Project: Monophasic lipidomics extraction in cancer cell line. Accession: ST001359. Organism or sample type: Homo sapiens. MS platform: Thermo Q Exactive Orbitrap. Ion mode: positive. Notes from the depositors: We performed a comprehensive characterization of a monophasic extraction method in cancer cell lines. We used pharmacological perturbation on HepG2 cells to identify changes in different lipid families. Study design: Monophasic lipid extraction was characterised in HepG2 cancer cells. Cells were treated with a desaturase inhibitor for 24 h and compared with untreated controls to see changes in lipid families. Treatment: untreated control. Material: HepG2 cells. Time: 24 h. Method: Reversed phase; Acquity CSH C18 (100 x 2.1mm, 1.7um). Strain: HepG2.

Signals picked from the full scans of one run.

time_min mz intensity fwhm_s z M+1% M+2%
13.25 965.818 4.1e5 5 1 45 16
13.25 964.815 3.5e5 3 - - -
13.25 922.766 2.8e5 5 1 77 30
13.26 901.647 2.6e5 4 1 69 27
13.27 873.695 4.4e5 6 1 55 -
13.28 968.770 6.2e5 5 1 72 -
13.29 745.633 7.5e5 4 1 53 11
13.29 776.750 5.3e5 5 1 62 -
13.29 863.854 4.2e5 5 1 67 -
13.30 771.648 4.7e6 5 1 52 14
13.30 771.723 1.4e6 4 1 52 15
13.30 810.754 1.2e6 4 1 53 14
13.30 889.870 7.5e5 5 1 69 -
13.30 877.869 7.0e5 5 1 73 18
13.30 994.786 6.5e5 5 1 82 42
13.30 824.772 4.3e5 5 1 49 12
13.30 903.885 3.4e5 5 1 62 -
13.30 891.607 3.2e5 3 1 52 -
13.30 854.723 2.6e5 5 1 65 -
13.32 850.785 2.5e6 6 1 61 17
13.32 787.623 1.1e6 4 1 51 25
13.32 808.739 9.9e5 5 1 55 -
13.32 802.765 9.4e5 5 1 70 -
13.32 790.765 5.9e5 4 1 49 96
13.32 823.758 3.4e5 5 - - -
13.33 521.457 1.1e6 7 1 32 -
13.33 907.757 7.0e5 7 - - -
13.33 495.441 3.9e5 4 1 37 -
13.35 797.663 4.7e6 10 1 55 17
13.35 549.489 7.3e5 7 1 37 -
13.35 493.425 4.0e5 6 1 35 -
13.35 876.801 3.9e6 9 1 66 18
13.35 813.637 1.7e6 9 1 50 22
13.35 834.755 1.7e6 10 - - -
13.35 547.472 1.2e6 8 1 37 -
13.35 848.770 1.1e6 8 1 57 -
13.35 906.754 8.8e5 7 - - -
13.35 886.748 3.3e5 5 1 56 62
13.35 706.707 3.0e5 5 1 48 -
13.37 868.738 5.9e6 10 1 61 -
13.37 835.758 8.9e5 10 - - -
13.37 577.510 4.6e5 7 - - -
13.37 603.535 3.3e5 10 1 42 -
13.37 519.441 2.5e5 7 1 40 -
13.38 944.770 1.2e6 10 1 68 -
13.38 874.786 7.9e5 11 1 61 -
13.38 819.791 2.8e5 9 - - -
13.39 822.740 7.2e5 12 1 13 -
13.40 830.722 1.7e6 10 1 55 -
13.40 601.519 1.6e6 6 1 43 -
13.40 610.541 2.7e5 14 1 47 -
13.40 818.620 2.6e5 7 - - -
13.42 915.764 2.7e6 3 2 120 -
13.42 915.264 1.5e6 3 - - -
13.42 919.263 2.8e5 4 1 26 -
13.43 902.816 2.8e6 12 1 61 -
13.43 856.738 1.3e6 14 1 62 -
13.43 839.652 1.3e6 12 1 57 24
13.43 860.770 1.3e6 11 1 62 -
13.43 932.770 2.9e5 9 1 70 -
13.45 823.678 4.7e6 12 1 56 19
13.45 573.488 3.9e5 6 1 37 -
13.46 367.336 1.9e6 5 1 29 -
13.46 754.692 1.4e6 5 1 56 -
13.46 892.793 4.5e5 5 1 68 -
13.46 900.802 4.1e5 10 1 59 -
13.46 918.811 3.5e5 6 1 68 -
13.46 862.749 3.0e5 5 1 55 -
13.48 970.785 1.5e6 6 1 66 -
13.48 824.767 2.6e5 4 1 58 -
13.51 849.694 4.0e6 16 1 60 -
13.51 914.817 4.0e6 10 1 67 -
13.51 865.667 1.0e6 16 1 57 -
13.51 943.638 3.1e5 9 1 62 -
13.51 969.652 3.0e5 15 - - -
13.53 778.765 1.0e6 4 1 57 16
13.53 865.869 9.0e5 4 1 68 18
13.53 879.884 5.8e5 4 1 65 19
13.54 873.694 1.2e6 5 1 62 -
13.54 938.816 8.6e5 5 1 63 -
13.54 883.758 7.1e5 22 - - -
13.54 952.833 4.1e5 5 1 66 -
13.56 899.709 4.7e6 6 1 67 -
13.56 804.781 4.0e6 5 1 56 18
13.56 891.885 3.3e6 5 1 60 21
13.56 964.832 2.6e6 5 1 72 -
13.56 905.900 1.9e6 5 1 63 24
13.56 915.683 1.1e6 6 1 63 -
13.56 936.801 6.4e5 6 1 70 -
13.56 889.669 2.8e5 5 1 63 -
13.56 826.761 2.6e5 4 1 43 -
13.56 1019.669 2.6e5 5 1 80 -
13.56 708.722 2.5e5 5 1 47 -
13.57 925.724 3.1e6 7 1 61 -
13.57 770.706 2.5e6 5 1 52 14
13.57 850.785 1.7e6 5 1 55 18
13.57 990.847 1.4e6 6 1 70 -
13.57 683.600 1.3e6 5 1 46 12
13.57 978.848 1.2e6 6 1 65 -
13.57 705.582 1.1e6 5 1 46 11
13.57 941.698 7.0e5 7 1 64 27
13.57 784.721 6.9e5 5 1 46 13
13.57 1004.864 5.7e5 6 1 72 -
13.57 962.817 3.7e5 7 1 68 -
13.57 742.674 2.4e5 5 1 43 -
13.58 785.663 1.1e6 6 1 59 16
13.58 996.800 4.5e5 5 1 82 -
13.60 1022.815 3.4e5 4 1 77 34
13.61 811.679 2.5e6 7 1 54 17
13.61 827.653 5.0e5 6 1 64 22
13.61 866.777 3.2e5 4 1 59 -
13.61 365.320 2.8e5 5 1 32 -
13.61 1023.882 2.7e5 6 1 64 -
13.62 888.764 3.1e5 5 1 63 28
13.63 892.793 3.2e5 8 1 67 -
13.64 837.695 1.8e6 9 1 62 -
13.64 952.274 1.7e6 3 2 175 -
13.64 382.866 7.2e5 11 - - -
13.64 301.141 5.7e5 20 1 19 -
13.64 262.907 5.2e5 13 - - -
13.64 600.802 2.4e5 9 - - -
13.65 951.741 6.9e5 6 - - -
13.67 409.383 4.3e5 5 1 33 -
13.67 839.701 3.4e5 9 1 25 -
13.68 875.709 2.4e6 14 1 64 26
13.68 853.668 3.8e5 11 - - -
13.69 946.785 5.4e6 9 1 69 -
13.69 863.710 7.0e5 8 1 63 20
13.69 952.741 2.6e5 4 - - -
13.70 1016.865 2.8e5 8 - - -
13.71 928.832 1.6e6 8 1 67 -
13.71 688.603 9.4e5 5 1 58 14
13.72 940.832 2.7e6 7 1 63 -
13.72 972.801 1.7e6 6 1 70 -
13.72 603.534 1.0e6 9 1 46 -
13.72 370.355 3.2e5 7 - - -
13.72 926.819 3.1e5 6 1 63 -
13.74 966.848 2.5e6 5 1 68 27
13.74 954.847 1.1e6 8 1 62 24
13.74 980.863 8.9e5 5 1 66 27
13.74 891.683 6.2e5 14 1 66 31
13.74 912.801 5.9e5 7 1 67 -
13.74 900.797 5.4e5 9 - - -
13.74 938.818 4.9e5 5 1 69 -
13.74 1006.880 3.0e5 6 1 73 25
13.74 952.833 2.8e5 6 1 69 -
13.75 901.725 2.2e6 5 1 69 25
13.75 917.699 5.6e5 5 1 63 29
13.75 891.882 3.5e5 3 1 75 -
13.76 804.782 7.2e5 5 1 60 -
13.76 998.816 7.1e5 10 1 63 -
13.76 996.801 4.0e5 3 1 64 -
13.76 708.664 3.4e5 5 - - -
13.76 905.901 2.7e5 6 - - -
13.76 913.724 2.7e5 3 - - -
13.77 908.769 4.5e6 6 1 57 -
13.77 882.753 1.3e6 12 - - -
13.78 773.666 6.0e5 4 1 60 -
13.78 919.636 4.8e5 8 - - -
13.78 859.861 3.7e5 4 1 62 -
13.78 490.498 3.6e5 4 1 38 -
13.80 934.786 3.0e6 6 1 66 -
13.80 838.784 2.9e6 4 1 63 21
13.80 815.654 2.1e6 5 1 50 21
13.80 851.790 1.1e6 4 1 74 -
13.80 830.798 5.2e5 5 1 71 -
13.80 841.668 4.0e6 7 1 73 -
13.80 862.787 3.4e6 7 1 69 -
13.80 861.765 2.7e6 8 - - -
13.80 836.769 2.2e6 5 1 64 -
13.80 523.473 1.7e6 7 1 36 -
13.80 495.441 1.6e6 4 1 33 -
13.80 516.513 6.0e5 4 1 35 -
13.80 844.672 3.7e5 8 - - -
13.80 810.752 3.5e5 4 - - -
13.82 521.456 4.2e6 5 1 37 -
13.82 577.519 1.1e6 7 1 36 -
13.82 803.711 8.8e5 6 1 68 31
13.82 907.846 8.1e5 6 - - -
13.82 300.144 6.3e5 5 - - -
13.82 777.702 3.5e5 4 - - -
13.82 663.454 3.2e5 6 - - -
13.83 575.504 4.6e6 7 1 40 -
13.83 876.802 3.1e6 7 1 63 -
13.83 547.472 3.1e6 6 1 51 -
13.83 989.781 2.5e6 3 2 178 -
13.83 847.690 1.8e6 11 - - -
13.83 989.279 1.3e6 3 - - -
13.83 916.778 5.4e5 5 - - -
13.83 916.764 4.9e5 5 - - -
13.83 831.733 3.2e5 6 - - -
13.84 847.403 7.3e5 9 1 74 -
13.84 732.600 5.3e5 4 - - -
13.84 942.787 5.3e5 5 - - -
13.85 972.802 2.0e6 4 1 69 -
13.85 946.783 1.8e6 4 1 55 -
13.85 843.670 8.1e5 8 - - -
13.85 960.801 3.9e5 13 1 67 -
13.85 1025.834 3.2e5 2 - - -
13.85 1065.613 2.9e5 3 - - -
